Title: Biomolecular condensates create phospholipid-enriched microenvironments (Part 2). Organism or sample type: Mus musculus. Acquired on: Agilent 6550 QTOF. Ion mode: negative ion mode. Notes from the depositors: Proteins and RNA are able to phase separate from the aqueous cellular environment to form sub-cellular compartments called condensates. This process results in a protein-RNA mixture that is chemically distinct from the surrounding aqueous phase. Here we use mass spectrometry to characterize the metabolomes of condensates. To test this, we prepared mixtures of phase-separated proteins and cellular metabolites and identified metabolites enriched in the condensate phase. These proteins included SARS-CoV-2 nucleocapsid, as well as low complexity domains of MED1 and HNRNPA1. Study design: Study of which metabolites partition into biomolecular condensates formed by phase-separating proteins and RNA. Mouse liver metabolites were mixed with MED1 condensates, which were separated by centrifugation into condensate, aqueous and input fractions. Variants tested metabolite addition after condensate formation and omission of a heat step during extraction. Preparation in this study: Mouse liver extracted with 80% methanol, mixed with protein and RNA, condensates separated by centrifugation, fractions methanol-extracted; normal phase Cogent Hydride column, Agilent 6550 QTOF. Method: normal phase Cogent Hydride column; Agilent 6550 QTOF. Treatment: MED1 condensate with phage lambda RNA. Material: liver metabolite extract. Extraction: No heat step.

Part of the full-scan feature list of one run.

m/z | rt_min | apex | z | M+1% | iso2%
302.014 | 1.26 | 1.6e4 | - | - | -
235.997 | 1.26 | 1.3e4 | - | - | -
320.005 | 1.26 | 1.2e4 | - | - | -
530.021 | 1.26 | 1.2e4 | - | - | -
247.997 | 1.26 | 1.2e4 | - | - | -
742.331 | 1.27 | 2.7e4 | - | - | -
692.340 | 1.27 | 2.4e4 | - | - | -
535.008 | 1.27 | 1.7e4 | - | - | -
711.022 | 1.27 | 1.5e4 | - | - | -
236.999 | 1.27 | 1.4e4 | - | - | -
708.029 | 1.27 | 1.2e4 | - | - | -
823.030 | 1.27 | 1.1e4 | - | - | -
620.022 | 1.27 | 1.1e4 | - | - | -
130.945 | 1.29 | 4.5e4 | - | - | -
809.563 | 1.29 | 3.9e4 | 1 | 54 | -
935.312 | 1.29 | 3.3e4 | 1 | 65 | -
660.236 | 1.29 | 2.2e4 | - | - | -
485.004 | 1.29 | 1.9e4 | - | - | -
637.019 | 1.29 | 1.7e4 | - | - | -
297.001 | 1.29 | 1.3e4 | - | - | -
913.035 | 1.29 | 1.2e4 | - | - | -
598.021 | 1.29 | 1.2e4 | - | - | -
730.292 | 1.31 | 2.0e4 | - | - | -
702.263 | 1.31 | 2.0e4 | - | - | -
517.010 | 1.31 | 2.0e4 | - | - | -
207.006 | 1.31 | 1.8e4 | - | - | -
419.008 | 1.31 | 1.6e4 | - | - | -
325.001 | 1.31 | 1.5e4 | - | - | -
931.038 | 1.31 | 1.5e4 | - | - | -
635.023 | 1.31 | 1.5e4 | - | - | -
471.005 | 1.31 | 1.4e4 | - | - | -
689.024 | 1.31 | 1.3e4 | - | - | -
402.010 | 1.31 | 1.2e4 | - | - | -
915.038 | 1.31 | 1.2e4 | - | - | -
416.016 | 1.31 | 1.2e4 | - | - | -
801.988 | 1.32 | 4.4e4 | - | - | -
376.991 | 1.32 | 3.2e4 | - | - | -
621.305 | 1.32 | 3.1e4 | - | - | -
452.998 | 1.32 | 2.3e4 | - | - | -
405.009 | 1.32 | 2.2e4 | - | - | -
567.010 | 1.32 | 1.9e4 | - | - | -
280.987 | 1.32 | 1.8e4 | - | - | -
264.996 | 1.32 | 1.6e4 | - | - | -
401.009 | 1.32 | 1.6e4 | - | - | -
272.002 | 1.32 | 1.5e4 | - | - | -
421.004 | 1.32 | 1.4e4 | - | - | -
679.022 | 1.32 | 1.4e4 | - | - | -
669.022 | 1.32 | 1.4e4 | - | - | -
803.016 | 1.32 | 1.3e4 | - | - | -
301.003 | 1.32 | 1.2e4 | - | - | -
538.018 | 1.32 | 1.0e4 | - | - | -
564.344 | 1.34 | 4.0e4 | - | - | -
435.002 | 1.34 | 2.3e4 | - | - | -
467.006 | 1.34 | 2.0e4 | - | - | -
407.010 | 1.34 | 1.7e4 | - | - | -
289.005 | 1.34 | 1.4e4 | - | - | -
498.019 | 1.34 | 1.2e4 | - | - | -
595.449 | 1.35 | 3.6e4 | - | - | -
326.027 | 1.35 | 2.1e4 | - | - | -
351.011 | 1.35 | 1.4e4 | - | - | -
500.016 | 1.35 | 1.2e4 | - | - | -
562.020 | 1.35 | 1.1e4 | - | - | -
501.443 | 1.37 | 2.7e4 | - | - | -
543.489 | 1.37 | 2.5e4 | - | - | -
487.427 | 1.37 | 2.3e4 | - | - | -
262.016 | 1.37 | 2.3e4 | - | - | -
585.536 | 1.37 | 2.1e4 | - | - | -
529.474 | 1.37 | 2.0e4 | - | - | -
515.458 | 1.37 | 1.9e4 | - | - | -
557.505 | 1.37 | 1.8e4 | - | - | -
571.520 | 1.37 | 1.8e4 | - | - | -
275.023 | 1.37 | 1.6e4 | - | - | -
661.019 | 1.37 | 1.4e4 | - | - | -
439.002 | 1.37 | 1.4e4 | - | - | -
188.000 | 1.37 | 1.2e4 | - | - | -
599.477 | 1.39 | 4.4e4 | - | - | -
375.304 | 1.39 | 3.6e4 | - | - | -
402.999 | 1.39 | 2.0e4 | - | - | -
280.984 | 1.39 | 1.7e4 | - | - | -
477.005 | 1.39 | 1.5e4 | - | - | -
321.006 | 1.39 | 1.3e4 | - | - | -
603.255 | 1.39 | 1.3e4 | - | - | -
542.017 | 1.39 | 1.1e4 | - | - | -
371.280 | 1.41 | 4.2e4 | - | - | -
426.216 | 1.41 | 2.4e4 | - | - | -
374.008 | 1.41 | 1.2e4 | - | - | -
343.249 | 1.42 | 3.0e4 | - | - | -
425.363 | 1.42 | 2.8e4 | - | - | -
352.009 | 1.42 | 1.6e4 | - | - | -
393.173 | 1.44 | 3.6e4 | - | - | -
138.020 | 1.44 | 2.9e4 | - | - | -
397.332 | 1.44 | 2.7e4 | - | - | -
370.998 | 1.44 | 1.6e4 | - | - | -
527.318 | 1.44 | 1.4e4 | - | - | -
408.011 | 1.44 | 1.0e4 | - | - | -
157.124 | 1.45 | 4.3e4 | - | - | -
369.301 | 1.45 | 4.0e4 | - | - | -
355.285 | 1.45 | 3.7e4 | - | - | -
280.151 | 1.45 | 3.6e4 | - | - | -
389.246 | 1.45 | 3.0e4 | - | - | -
367.244 | 1.45 | 2.8e4 | - | - | -
270.208 | 1.45 | 2.4e4 | - | - | -
426.994 | 1.45 | 2.0e4 | - | - | -
520.020 | 1.45 | 1.6e4 | - | - | -
506.016 | 1.45 | 1.5e4 | - | - | -
456.017 | 1.45 | 1.3e4 | - | - | -
272.002 | 1.45 | 1.3e4 | - | - | -
777.026 | 1.45 | 1.2e4 | - | - | -
775.025 | 1.45 | 1.1e4 | - | - | -
309.171 | 1.47 | 4.1e4 | - | - | -
341.270 | 1.47 | 3.7e4 | - | - | -
327.254 | 1.47 | 3.2e4 | - | - | -
253.051 | 1.47 | 2.5e4 | - | - | -
213.056 | 1.47 | 1.7e4 | - | - | -
509.007 | 1.47 | 1.7e4 | - | - | -
121.030 | 1.47 | 1.6e4 | - | - | -
212.996 | 1.47 | 1.3e4 | - | - | -
313.239 | 1.49 | 4.0e4 | - | - | -
269.140 | 1.49 | 3.4e4 | - | - | -
299.223 | 1.49 | 2.3e4 | - | - | -
337.005 | 1.49 | 1.5e4 | - | - | -
234.999 | 1.49 | 1.4e4 | - | - | -
361.008 | 1.49 | 1.3e4 | - | - | -
218.007 | 1.49 | 1.2e4 | - | - | -
524.017 | 1.49 | 1.2e4 | - | - | -
825.031 | 1.49 | 1.0e4 | - | - | -
386.284 | 1.50 | 3.5e4 | - | - | -
285.207 | 1.50 | 2.6e4 | - | - | -
351.224 | 1.50 | 1.8e4 | - | - | -
271.192 | 1.50 | 1.8e4 | - | - | -
142.994 | 1.50 | 1.8e4 | - | - | -
274.998 | 1.50 | 1.7e4 | - | - | -
397.004 | 1.50 | 1.4e4 | - | - | -
321.001 | 1.50 | 1.4e4 | - | - | -
394.002 | 1.50 | 1.3e4 | - | - | -
425.010 | 1.50 | 1.2e4 | - | - | -
286.001 | 1.50 | 1.2e4 | - | - | -
789.029 | 1.50 | 1.1e4 | - | - | -
301.001 | 1.50 | 1.1e4 | - | - | -
821.029 | 1.50 | 1.1e4 | - | - | -
218.965 | 1.52 | 2.2e4 | - | - | -
262.998 | 1.52 | 1.5e4 | - | - | -
348.002 | 1.52 | 1.3e4 | - | - | -
320.005 | 1.52 | 1.1e4 | - | - | -
418.016 | 1.52 | 1.0e4 | - | - | -
436.282 | 1.54 | 4.0e4 | 1 | 33 | 40
353.000 | 1.54 | 2.2e4 | - | - | -
525.023 | 1.54 | 1.8e4 | - | - | -
613.568 | 1.54 | 1.6e4 | - | - | -
393.008 | 1.54 | 1.2e4 | - | - | -
516.018 | 1.54 | 1.2e4 | - | - | -
437.138 | 1.55 | 4.0e4 | - | - | -
398.291 | 1.55 | 3.6e4 | - | - | -
326.027 | 1.55 | 2.0e4 | - | - | -
399.009 | 1.55 | 1.8e4 | - | - | -
303.002 | 1.55 | 1.8e4 | - | - | -
439.137 | 1.55 | 1.7e4 | - | - | -
329.233 | 1.55 | 1.4e4 | - | - | -
655.614 | 1.55 | 1.4e4 | - | - | -
337.005 | 1.55 | 1.4e4 | - | - | -
427.238 | 1.55 | 1.4e4 | - | - | -
427.028 | 1.55 | 1.4e4 | - | - | -
138.985 | 1.55 | 1.4e4 | - | - | -
683.646 | 1.55 | 1.3e4 | - | - | -
416.019 | 1.55 | 1.3e4 | - | - | -
273.003 | 1.55 | 1.2e4 | - | - | -
635.021 | 1.55 | 1.2e4 | - | - | -
330.164 | 1.55 | 1.0e4 | - | - | -
375.983 | 1.57 | 2.4e4 | - | - | -
313.003 | 1.57 | 2.1e4 | - | - | -
212.980 | 1.57 | 1.9e4 | - | - | -
173.057 | 1.57 | 1.8e4 | - | - | -
236.000 | 1.57 | 1.7e4 | - | - | -
627.581 | 1.57 | 1.4e4 | - | - | -
365.209 | 1.57 | 1.4e4 | - | - | -
306.033 | 1.57 | 1.4e4 | - | - | -
222.950 | 1.57 | 1.4e4 | - | - | -
270.006 | 1.57 | 1.3e4 | - | - | -
807.029 | 1.57 | 1.1e4 | - | - | -
514.020 | 1.57 | 1.0e4 | - | - | -
434.268 | 1.59 | 2.6e4 | - | - | -
94.925 | 1.59 | 2.3e4 | - | - | -
399.178 | 1.59 | 2.1e4 | - | - | -
309.102 | 1.59 | 2.1e4 | - | - | -
556.288 | 1.59 | 1.7e4 | - | - | -
599.551 | 1.59 | 1.6e4 | - | - | -
411.178 | 1.59 | 1.6e4 | - | - | -
416.088 | 1.59 | 1.4e4 | - | - | -
771.601 | 1.59 | 1.4e4 | - | - | -
669.631 | 1.59 | 1.4e4 | - | - | -
787.595 | 1.59 | 1.3e4 | - | - | -
761.028 | 1.59 | 1.2e4 | - | - | -
711.677 | 1.59 | 1.1e4 | - | - | -
345.208 | 1.60 | 4.3e4 | - | - | -
317.040 | 1.60 | 3.6e4 | - | - | -
289.169 | 1.60 | 3.6e4 | - | - | -
457.221 | 1.60 | 2.2e4 | - | - | -
381.181 | 1.60 | 2.1e4 | - | - | -
211.932 | 1.60 | 2.0e4 | - | - | -
235.954 | 1.60 | 1.6e4 | - | - | -
